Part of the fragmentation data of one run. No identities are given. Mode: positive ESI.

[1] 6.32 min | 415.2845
ms2 = [(55.0550, 15), (67.0549, 24), (69.0704, 16), (79.0547, 94), (81.0702, 36), (83.0859, 23), (91.0548, 23), (93.0702, 100), (95.0859, 39), (97.0652, 14), (105.0701, 18), (107.0858, 36), (109.1014, 21), (119.0855, 23), (121.0648, 17), (121.1013, 44), (133.1012, 23), (135.1167, 46), (145.1011, 20), (147.1168, 23), (149.1323, 28), (159.1165, 17)]

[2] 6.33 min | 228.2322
ms2 = [(55.0547, 2), (57.0705, 8), (67.0548, 4), (69.0704, 2), (71.0861, 4), (74.0606, 4), (81.0704, 3), (83.0860, 2), (85.1016, 2), (88.0761, 16), (95.0857, 2), (97.1013, 2), (102.0916, 9), (109.1014, 5), (116.1069, 3), (119.0855, 1), (121.1014, 1), (130.1225, 1), (137.0541, 1), (159.1163, 1), (173.1320, 1), (228.2319, 100)]

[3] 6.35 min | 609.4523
ms2 = [(67.0547, 75), (69.0705, 45), (79.0547, 42), (81.0703, 89), (83.0860, 33), (91.0545, 32), (93.0701, 71), (95.0858, 100), (105.0701, 50), (107.0858, 57), (109.1013, 57), (119.0858, 50), (121.1013, 58), (131.0858, 44), (133.1014, 55), (145.1011, 73), (147.1167, 41), (157.1008, 33), (159.1164, 41), (171.1165, 43), (183.1167, 39), (197.1323, 44)]

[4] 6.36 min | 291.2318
ms2 = [(55.0549, 23), (67.0548, 43), (69.0703, 28), (79.0546, 64), (81.0703, 70), (83.0859, 22), (91.0544, 17), (93.0702, 100), (95.0858, 55), (105.0699, 22), (107.0857, 76), (109.1012, 24), (119.0855, 27), (121.1012, 67), (131.0852, 16), (133.1011, 25), (135.0804, 17), (135.1167, 87), (145.1009, 19), (147.1167, 25), (149.1322, 51), (161.1322, 20)]

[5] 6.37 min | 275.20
ms2 = [(64.0949, 32), (67.0548, 24), (69.0704, 30), (79.0545, 20), (81.0703, 46), (83.0857, 20), (91.0545, 53), (93.0701, 32), (95.0859, 43), (105.0701, 73), (107.0856, 31), (109.1012, 21), (119.0856, 70), (121.1012, 25), (131.0856, 24), (133.1011, 95), (145.1010, 35), (147.1167, 76), (159.1168, 30), (161.1325, 19), (173.1324, 19), (275.2004, 100)]

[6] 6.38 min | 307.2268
ms2 = [(55.0549, 18), (57.0342, 25), (67.0548, 65), (69.0703, 25), (79.0547, 33), (81.0704, 100), (91.0547, 24), (93.0701, 40), (95.0858, 87), (105.0699, 29), (107.0856, 42), (109.0652, 26), (109.1014, 39), (119.0857, 36), (121.1012, 22), (133.1013, 32), (137.0959, 20), (145.1010, 19), (147.1171, 24), (159.1168, 19), (219.1739, 26), (275.2006, 34)]

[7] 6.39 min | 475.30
ms2 = [(57.0705, 4), (58.0658, 9), (59.0735, 3), (60.0814, 4), (71.0861, 2), (81.0703, 2), (85.0288, 2), (85.1016, 2), (95.0858, 3), (107.0853, 1), (109.1014, 2), (123.0785, 2), (144.1018, 12), (162.1120, 1), (167.0677, 2), (236.1490, 100), (237.1524, 17), (313.2739, 2), (333.2031, 9), (412.3774, 1), (456.3680, 9), (457.3713, 4)]

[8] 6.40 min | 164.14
ms2 = [(72.9377, 13), (81.0703, 2), (90.9481, 6), (93.0704, 2), (95.0857, 2), (99.9485, 1), (100.0247, 2), (105.0702, 1), (107.0857, 2), (109.1014, 1), (113.9639, 50), (114.9654, 1), (115.9432, 1), (119.0859, 2), (121.1013, 2), (123.0804, 1), (131.9742, 14), (133.9537, 1), (135.1041, 1), (140.9844, 1), (147.1167, 1), (164.1433, 100)]

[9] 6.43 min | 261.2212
ms2 = [(67.0548, 58), (69.0705, 31), (79.0547, 49), (81.0703, 82), (93.0702, 100), (95.0858, 85), (105.0701, 31), (107.0857, 89), (109.1013, 43), (119.0855, 35), (121.1012, 98), (131.0854, 28), (133.1011, 39), (135.1167, 81), (145.1010, 37), (147.1166, 32), (149.1322, 62), (159.1166, 34), (161.1321, 42), (163.1478, 42), (243.2105, 71), (261.2209, 84)]

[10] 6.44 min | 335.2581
ms2 = [(55.0549, 17), (57.0342, 34), (67.0548, 79), (69.0704, 24), (79.0547, 32), (81.0703, 100), (83.0860, 15), (91.0546, 14), (93.0702, 50), (95.0858, 97), (105.0701, 14), (107.0857, 35), (109.1013, 44), (119.0855, 16), (121.1013, 36), (123.1169, 15), (131.0853, 15), (133.1012, 17), (135.1168, 32), (147.1168, 14), (149.1322, 18), (189.0053, 14)]

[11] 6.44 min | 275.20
ms2 = [(55.0548, 25), (67.0548, 33), (69.0705, 30), (79.0546, 24), (81.0702, 50), (91.0544, 41), (93.0702, 37), (95.0858, 47), (105.0701, 68), (107.0858, 40), (109.1013, 24), (119.0855, 69), (121.1008, 19), (131.0854, 18), (133.1011, 100), (135.1164, 16), (145.1010, 27), (147.1167, 77), (149.0960, 25), (159.1164, 25), (161.1322, 22), (275.2003, 91)]

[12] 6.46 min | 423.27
ms2 = [(67.0548, 47), (69.0704, 36), (81.0703, 78), (93.0702, 54), (95.0859, 100), (105.0701, 36), (107.0858, 64), (109.1014, 92), (119.0857, 47), (121.1012, 70), (123.1168, 35), (133.1012, 48), (135.1167, 54), (145.1013, 31), (147.1167, 54), (149.1324, 36), (159.1168, 44), (161.1325, 43), (173.1324, 29), (175.1483, 24), (189.1638, 31), (203.1788, 31)]

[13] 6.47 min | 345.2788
ms2 = [(67.0547, 36), (69.0704, 46), (81.0702, 86), (93.0701, 44), (95.0858, 100), (105.0699, 62), (107.0856, 55), (109.1013, 64), (119.0855, 70), (121.1011, 52), (123.1167, 30), (131.0855, 23), (133.1010, 71), (135.1167, 29), (145.1009, 34), (147.1166, 58), (149.1321, 20), (159.1165, 25), (161.1324, 65), (173.1320, 23), (175.1478, 30), (345.2787, 41)]

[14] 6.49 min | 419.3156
ms2 = [(55.0548, 66), (67.0548, 51), (69.0704, 30), (79.0546, 45), (81.0703, 70), (83.0859, 50), (93.0701, 74), (95.0858, 51), (97.1014, 100), (107.0857, 87), (109.1013, 35), (119.0855, 48), (121.1012, 66), (125.0961, 51), (133.1011, 58), (135.1167, 68), (145.1008, 35), (147.1166, 51), (149.1323, 46), (159.1167, 31), (161.1321, 34), (259.2053, 48)]

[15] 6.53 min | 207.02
ms2 = [(67.0548, 2), (81.0704, 2), (93.0702, 2), (95.0860, 4), (97.0652, 1), (97.1015, 1), (107.0860, 2), (109.1012, 2), (111.0807, 10), (115.9643, 100), (116.9718, 2), (119.0855, 2), (121.1010, 2), (123.0807, 3), (133.1015, 2), (133.9747, 29), (142.9745, 2), (147.1169, 2), (156.9905, 2), (165.9905, 2), (184.0015, 4), (189.1638, 2)]

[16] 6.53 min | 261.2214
ms2 = [(67.0548, 49), (69.0705, 22), (79.0547, 53), (81.0704, 75), (93.0703, 100), (95.0859, 63), (107.0858, 85), (109.1014, 32), (119.0857, 23), (121.1013, 88), (131.0856, 23), (133.1012, 28), (135.1169, 76), (145.1011, 25), (147.1168, 25), (149.1324, 62), (159.1168, 22), (161.1324, 27), (163.1481, 45), (173.1324, 21), (243.2107, 51), (261.2212, 61)]

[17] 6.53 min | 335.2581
ms2 = [(55.0549, 18), (57.0342, 34), (67.0548, 68), (69.0705, 21), (79.0547, 24), (81.0704, 100), (93.0703, 47), (95.0859, 95), (105.0701, 16), (107.0858, 35), (109.1014, 49), (119.0858, 20), (121.1014, 40), (123.1170, 17), (133.1012, 18), (135.1168, 44), (147.1167, 17), (149.1324, 27), (161.1322, 16), (189.0053, 14), (261.2213, 21), (335.2575, 22)]

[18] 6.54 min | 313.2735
ms2 = [(55.0550, 8), (57.0342, 30), (57.0706, 100), (67.0548, 15), (69.0705, 19), (71.0861, 76), (81.0704, 25), (83.0860, 19), (85.1016, 44), (89.0602, 7), (95.0859, 38), (97.1017, 11), (103.0756, 5), (107.0859, 4), (109.1014, 18), (121.1013, 4), (123.1170, 7), (157.0158, 5), (218.8683, 9), (243.0162, 4), (308.8997, 4), (313.2748, 11)]

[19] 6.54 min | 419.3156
ms2 = [(55.0549, 80), (67.0548, 76), (79.0547, 57), (81.0704, 100), (83.0861, 58), (93.0702, 83), (95.0860, 74), (97.1015, 98), (105.0702, 39), (107.0859, 95), (109.1013, 48), (119.0858, 67), (121.1014, 86), (125.0963, 54), (133.1012, 61), (135.1168, 89), (145.1012, 54), (147.1169, 68), (149.1323, 60), (159.1170, 40), (161.1325, 48), (259.2057, 60)]

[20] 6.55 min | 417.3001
ms2 = [(55.0550, 38), (67.0549, 62), (69.0704, 38), (79.0546, 36), (81.0704, 86), (83.0861, 38), (93.0703, 59), (95.0859, 96), (105.0703, 47), (107.0858, 43), (109.1015, 49), (119.0857, 47), (121.1011, 36), (131.0857, 57), (133.1012, 57), (145.1012, 60), (147.1170, 34), (159.1168, 51), (161.1325, 29), (173.1327, 38), (381.2792, 47), (417.3003, 100)]

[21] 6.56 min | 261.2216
ms2 = [(67.0549, 53), (69.0706, 21), (79.0548, 51), (81.0705, 80), (91.0547, 23), (93.0704, 100), (95.0860, 67), (105.0703, 23), (107.0859, 78), (109.1015, 37), (119.0858, 25), (121.1015, 79), (131.0857, 22), (133.1014, 25), (135.1170, 61), (145.1013, 21), (147.1170, 24), (149.1326, 50), (161.1326, 23), (163.1483, 34), (243.2110, 38), (261.2214, 42)]

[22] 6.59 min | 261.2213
ms2 = [(67.0548, 49), (79.0547, 58), (81.0703, 79), (91.0546, 25), (93.0702, 100), (95.0858, 70), (105.0702, 27), (107.0857, 93), (109.1014, 32), (119.0856, 34), (121.1012, 92), (131.0855, 33), (133.1011, 33), (135.1167, 70), (145.1010, 28), (147.1166, 29), (149.1325, 58), (159.1165, 29), (161.1326, 29), (163.1480, 45), (243.2105, 52), (261.2209, 68)]

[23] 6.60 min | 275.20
ms2 = [(55.0549, 18), (67.0549, 30), (69.0704, 21), (79.0547, 22), (81.0704, 46), (83.0859, 17), (91.0546, 46), (93.0703, 34), (95.0859, 31), (105.0702, 75), (107.0859, 36), (109.1015, 17), (119.0857, 76), (121.1013, 23), (131.0856, 22), (133.1012, 100), (145.1012, 32), (147.1168, 61), (149.0960, 18), (159.1168, 24), (161.1326, 20), (275.2007, 87)]

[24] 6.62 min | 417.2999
ms2 = [(67.0548, 47), (69.0706, 37), (79.0547, 34), (81.0703, 91), (83.0859, 35), (93.0702, 53), (95.0858, 100), (105.0702, 44), (107.0856, 39), (109.1015, 43), (119.0857, 46), (121.1013, 43), (131.0856, 40), (133.1014, 47), (135.1167, 33), (145.1012, 50), (147.1168, 27), (159.1170, 45), (161.1327, 32), (187.1481, 27), (381.2780, 28), (417.3003, 70)]

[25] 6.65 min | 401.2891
ms2 = [(55.0549, 16), (57.0706, 100), (63.9141, 27), (67.0547, 26), (69.0341, 55), (69.0705, 23), (71.0861, 88), (81.0340, 45), (81.0703, 48), (83.0860, 32), (85.0288, 28), (85.1016, 57), (95.0859, 72), (97.0288, 61), (97.1014, 23), (109.0286, 30), (109.1013, 34), (123.1168, 16), (127.0389, 29), (283.2630, 54), (311.2944, 70), (312.2981, 27)]

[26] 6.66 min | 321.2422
ms2 = [(55.0548, 26), (67.0548, 39), (69.0704, 31), (79.0548, 40), (81.0703, 64), (83.0860, 25), (91.0544, 33), (93.0702, 60), (95.0858, 53), (97.1015, 47), (105.0701, 39), (107.0858, 100), (109.0648, 25), (109.1014, 37), (119.0857, 48), (121.1012, 43), (125.0962, 51), (131.0855, 26), (133.1011, 53), (147.1163, 36), (149.0962, 41), (275.2004, 62)]

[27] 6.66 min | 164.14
ms2 = [(72.9376, 14), (81.0704, 2), (90.9480, 5), (93.0704, 1), (95.0495, 1), (95.0859, 2), (99.9484, 1), (100.0245, 1), (105.0701, 1), (107.0857, 2), (107.9505, 1), (113.9638, 54), (114.9660, 1), (119.0857, 1), (121.1012, 2), (131.9741, 16), (133.9535, 1), (135.1041, 1), (140.9841, 3), (147.1165, 1), (154.9904, 1), (164.1432, 100)]

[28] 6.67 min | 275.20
ms2 = [(55.0548, 22), (67.0548, 29), (69.0704, 24), (79.0546, 18), (81.0703, 43), (83.0859, 17), (91.0546, 43), (93.0702, 33), (95.0858, 33), (105.0701, 70), (107.0857, 30), (119.0856, 69), (121.1012, 25), (131.0854, 26), (133.1011, 84), (145.1010, 36), (147.1166, 73), (149.0960, 22), (159.1167, 30), (161.1325, 23), (257.1895, 17), (275.2002, 100)]

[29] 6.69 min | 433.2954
ms2 = [(67.0548, 37), (69.0704, 32), (71.0861, 61), (79.0547, 76), (81.0704, 59), (83.0861, 20), (91.0548, 21), (93.0702, 100), (95.0859, 58), (99.0807, 37), (105.0701, 26), (107.0857, 50), (109.1013, 31), (119.0859, 27), (121.0651, 19), (121.1014, 50), (133.1012, 20), (135.1168, 47), (147.1168, 23), (149.1325, 21), (161.1321, 30), (179.1430, 73)]

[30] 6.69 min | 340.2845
ms2 = [(55.0549, 33), (57.0342, 20), (57.0706, 35), (60.0451, 100), (67.0549, 32), (69.0705, 95), (71.0861, 15), (81.0704, 55), (83.0860, 82), (93.0702, 22), (95.0859, 58), (97.1015, 58), (107.0857, 20), (109.1014, 38), (111.1170, 24), (121.1012, 24), (133.1013, 18), (135.1169, 16), (142.1590, 40), (280.2633, 35), (298.2739, 72), (340.2846, 31)]

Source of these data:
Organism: Euphorbiaceae
MS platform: Q-Exactive Plus
Preparation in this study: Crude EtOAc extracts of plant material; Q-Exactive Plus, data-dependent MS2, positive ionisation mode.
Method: Q-Exactive Plus, ddMS2, positive mode
Setting: New Caledonia
Material: plant crude extract
Extract: ethyl acetate
Project: New Caledonian Euphorbiaceae part1
MassIVE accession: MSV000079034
